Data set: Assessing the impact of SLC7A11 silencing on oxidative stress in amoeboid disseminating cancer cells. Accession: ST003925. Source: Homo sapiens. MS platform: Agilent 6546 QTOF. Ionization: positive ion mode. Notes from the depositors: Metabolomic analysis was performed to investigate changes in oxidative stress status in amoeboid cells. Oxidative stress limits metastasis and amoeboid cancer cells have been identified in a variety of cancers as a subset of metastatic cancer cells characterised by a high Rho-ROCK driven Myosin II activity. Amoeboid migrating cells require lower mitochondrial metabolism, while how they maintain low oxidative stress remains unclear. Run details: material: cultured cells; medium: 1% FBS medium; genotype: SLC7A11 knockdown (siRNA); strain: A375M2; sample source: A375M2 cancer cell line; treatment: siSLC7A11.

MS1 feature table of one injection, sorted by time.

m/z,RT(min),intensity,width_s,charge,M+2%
1084.869,12.80,5.7e3,4,-,-
1293.923,12.80,5.5e3,8,-,-
1188.455,12.80,5.5e3,5,-,-
1189.253,12.80,5.1e3,9,-,-
1158.150,12.80,5.0e3,18,-,-
1315.935,12.80,4.7e3,5,-,-
1136.500,12.81,5.1e3,6,-,-
1042.431,12.81,5.0e3,8,-,-
1293.300,12.81,4.8e3,7,-,-
257.123,12.83,1.0e4,4,-,-
1138.488,12.83,6.0e3,22,-,-
1280.412,12.83,5.3e3,13,-,-
1326.518,12.83,4.8e3,9,-,-
102.942,12.83,4.6e3,9,-,-
306.178,12.85,1.8e4,5,-,-
328.159,12.85,1.7e4,6,-,-
1022.635,12.85,1.1e4,18,-,-
235.141,12.85,5.7e3,4,-,-
280.133,12.86,8.2e3,5,-,-
1136.264,12.86,8.0e3,8,-,-
1155.467,12.86,6.8e3,25,-,-
931.844,12.86,6.2e3,10,-,-
1022.820,12.86,5.6e3,6,-,-
1024.737,12.86,5.2e3,14,-,-
1150.380,12.86,5.0e3,9,-,-
1280.793,12.86,4.9e3,6,-,-
1040.035,12.86,4.7e3,14,-,-
1022.433,12.88,1.0e4,12,-,-
296.157,12.88,9.0e3,5,-,-
318.139,12.88,7.6e3,4,-,-
374.901,12.88,7.2e3,118,-,-
283.112,12.88,7.2e3,7,-,-
1136.479,12.88,6.7e3,27,-,-
922.001,12.88,5.1e3,11,-,-
1277.774,12.90,9.1e3,7,2,-
126.053,12.90,6.3e3,44,-,-
931.749,12.90,5.3e3,10,-,-
1022.653,12.91,7.9e3,25,-,-
1135.703,12.91,6.4e3,30,3,-
1299.914,12.91,5.7e3,25,-,-
1460.197,12.91,5.0e3,13,-,-
1277.544,12.93,6.2e3,38,-,-
1278.193,12.93,5.4e3,12,-,-
1426.048,12.93,5.1e3,5,-,-
1222.181,12.95,1.5e4,8,-,-
1222.476,12.95,1.4e4,6,-,-
1222.039,12.95,1.4e4,7,-,-
1136.276,12.95,5.2e3,17,-,-
1155.373,12.95,5.1e3,23,-,-
950.809,12.95,5.0e3,4,-,-
1460.338,12.95,4.6e3,6,-,-
1179.457,12.95,4.6e3,5,-,-
1069.280,12.95,4.6e3,6,2,-
1225.318,12.95,4.5e3,4,-,-
581.167,12.96,1.2e4,9,-,-
1069.537,12.96,1.0e4,8,-,-
1222.328,12.96,9.9e3,8,-,-
1222.617,12.96,9.3e3,6,-,-
1069.666,12.96,9.0e3,11,-,-
1222.748,12.96,7.9e3,7,-,-
285.323,12.96,7.8e3,4,-,-
1069.413,12.96,7.1e3,10,-,-
1222.057,12.96,6.9e3,7,-,-
1221.894,12.96,6.9e3,7,1,-
1222.445,12.96,6.1e3,9,-,-
1221.908,12.96,5.7e3,10,1,-
1069.430,12.96,5.6e3,7,3,-
1425.890,12.96,5.4e3,6,-,-
1222.464,12.98,7.9e3,6,-,-
1135.827,12.98,7.2e3,28,-,-
1222.345,12.98,5.9e3,6,-,-
1425.715,12.98,5.9e3,10,-,-
1278.173,13.00,6.5e3,7,-,-
1135.718,13.00,5.4e3,18,-,-
1277.812,13.00,4.9e3,13,-,-
1277.919,13.01,7.7e3,14,-,-
1022.843,13.01,6.3e3,12,-,-
252.154,13.01,5.7e3,4,-,-
283.112,13.03,5.8e3,4,-,-
566.840,13.05,6.6e3,113,-,-
626.766,13.06,5.7e3,37,-,-
1022.229,13.06,5.1e3,21,-,-
102.942,13.06,5.1e3,74,-,-
483.182,13.08,1.0e4,5,-,-
1135.931,13.08,7.0e3,32,-,-
523.174,13.10,1.4e4,7,-,-
403.226,13.10,6.9e3,4,-,-
174.056,13.10,6.9e3,5,-,-
1136.353,13.10,5.5e3,10,-,-
287.303,13.11,1.7e4,6,-,-
356.359,13.11,1.4e4,6,-,-
588.819,13.11,6.4e3,78,-,-
147.079,13.13,1.6e4,5,-,-
136.930,13.13,6.8e3,104,-,-
158.967,13.13,5.5e3,21,-,-
140.949,13.15,7.6e3,121,-,-
1136.150,13.15,6.7e3,28,-,-
1022.342,13.15,5.6e3,19,-,-
447.251,13.16,6.7e3,5,-,-
604.785,13.16,5.4e3,33,-,-
1136.489,13.16,4.9e3,15,-,-
1277.806,13.20,7.1e3,9,-,-
610.801,13.20,6.1e3,33,-,-
346.256,13.21,1.3e4,4,-,-
313.195,13.21,7.4e3,5,-,-
1136.041,13.21,6.9e3,26,-,-
394.849,13.21,5.6e3,46,-,-
588.825,13.21,5.1e3,11,-,-
118.927,13.21,5.1e3,167,-,-
246.932,13.21,4.8e3,56,-,-
396.890,13.21,4.8e3,12,-,-
389.247,13.23,1.8e4,13,1,-
1278.163,13.25,6.4e3,14,-,-
632.782,13.26,6.3e3,74,-,-
1277.930,13.26,5.8e3,37,-,-
1278.176,13.26,5.6e3,17,-,-
1278.305,13.26,4.6e3,14,-,-
1022.640,13.28,7.3e3,31,-,-
109.942,13.28,5.2e3,65,-,-
648.748,13.28,4.5e3,85,-,-
301.112,13.30,1.1e4,6,-,-
396.885,13.30,4.7e3,8,-,-
1135.710,13.30,4.6e3,9,-,-
386.370,13.31,1.2e4,5,-,-
372.149,13.31,6.4e3,10,-,-
196.915,13.33,8.7e3,12,-,-
1136.134,13.33,4.8e3,13,-,-
331.212,13.35,5.8e3,4,-,-
1135.911,13.35,5.6e3,11,-,-
1277.771,13.35,5.1e3,15,-,-
1138.486,13.35,4.5e3,26,-,-
246.240,13.38,5.8e3,4,-,-
401.211,13.38,5.0e3,12,-,-
1022.329,13.38,4.7e3,16,-,-
338.154,13.41,1.1e4,5,-,-
221.188,13.41,7.9e3,11,-,-
1136.053,13.41,5.1e3,5,-,-
1136.369,13.43,5.2e3,27,-,-
289.119,13.45,1.9e4,6,-,-
372.867,13.45,5.0e3,128,-,-
604.787,13.46,4.7e3,32,-,-
975.032,13.46,4.7e3,6,2,-
226.251,13.48,1.6e4,6,-,-
240.266,13.48,1.5e4,6,-,-
418.875,13.50,5.8e3,112,-,-
1277.915,13.50,5.4e3,23,-,-
306.178,13.51,1.7e4,5,-,-
190.084,13.51,1.5e4,5,-,-
633.331,13.51,1.3e4,4,-,-
340.318,13.51,1.2e4,8,-,-
315.174,13.51,8.7e3,10,-,-
379.326,13.51,8.2e3,7,-,-
284.292,13.51,5.8e3,8,-,-
310.307,13.51,5.5e3,8,-,-
143.116,13.51,5.3e3,7,-,-
1300.040,13.51,4.6e3,23,-,-
296.292,13.53,1.1e4,9,-,-
339.334,13.53,1.1e4,9,-,-
344.133,13.53,9.2e3,6,-,-
373.338,13.56,5.1e3,4,-,-
396.895,13.56,4.7e3,15,-,-
410.815,13.56,4.6e3,38,-,-
1022.655,13.56,4.5e3,11,-,-
1135.931,13.58,6.7e3,5,-,-
1007.295,13.58,5.3e3,13,-,-
357.084,13.60,1.5e4,6,-,-
160.041,13.60,5.6e3,4,-,-
676.752,13.60,5.5e3,11,-,-
1136.252,13.60,4.6e3,8,-,-
301.318,13.61,9.5e3,7,-,-
507.146,13.63,1.2e4,6,-,-
1022.439,13.63,5.4e3,12,-,-
626.767,13.63,4.9e3,24,-,-
196.915,13.65,8.8e3,22,-,-
304.297,13.65,6.0e3,14,-,-
251.100,13.65,5.6e3,4,-,-
461.267,13.66,7.1e3,15,-,-
1136.036,13.66,4.7e3,6,-,-
610.802,13.70,6.4e3,125,-,-
398.129,13.71,2.3e4,6,-,-
483.423,13.73,6.3e3,7,-,-
654.764,13.73,5.4e3,109,-,-
396.890,13.75,5.1e3,16,-,-
285.323,13.76,7.8e3,8,-,-
503.275,13.76,5.6e3,9,-,-
311.266,13.76,5.3e3,5,-,-
503.281,13.78,5.2e3,6,-,-
254.113,13.80,4.8e3,5,-,-
547.303,13.83,5.6e3,9,-,-
320.849,13.83,4.9e3,111,-,-
201.100,13.83,4.8e3,8,-,-
226.178,13.86,6.6e3,5,-,-
236.909,13.88,4.7e3,13,-,-
424.108,13.95,7.3e3,5,-,-
471.215,13.96,1.7e4,11,1,-
1208.590,13.96,8.6e3,6,1,-
1209.022,13.96,8.5e3,7,-,-
1208.730,13.96,7.3e3,8,-,-
1208.439,13.96,5.2e3,5,1,-
1277.912,13.96,4.6e3,27,-,-
